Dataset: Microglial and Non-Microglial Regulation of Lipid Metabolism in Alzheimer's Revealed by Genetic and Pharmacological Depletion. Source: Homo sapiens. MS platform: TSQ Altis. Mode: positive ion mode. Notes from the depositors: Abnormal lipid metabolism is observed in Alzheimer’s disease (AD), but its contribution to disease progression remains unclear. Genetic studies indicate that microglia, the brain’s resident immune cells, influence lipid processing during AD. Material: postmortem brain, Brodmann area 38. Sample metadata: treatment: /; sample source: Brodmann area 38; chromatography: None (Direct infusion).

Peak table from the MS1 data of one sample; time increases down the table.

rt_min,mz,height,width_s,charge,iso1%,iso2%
0.05,726.1,3.6e5,3,-,-,-
0.06,596.6,2.5e5,4,-,-,-
0.06,540.6,2.3e5,7,-,-,-
0.07,645.0,2.8e5,5,-,-,-
0.09,717.0,3.4e5,7,-,-,-
0.11,683.1,2.6e5,8,-,-,-
0.12,760.9,3.1e5,8,-,-,-
0.14,812.2,4.3e5,3,-,-,-
0.14,764.8,3.3e5,6,-,-,-
0.16,590.8,5.4e5,6,-,-,-
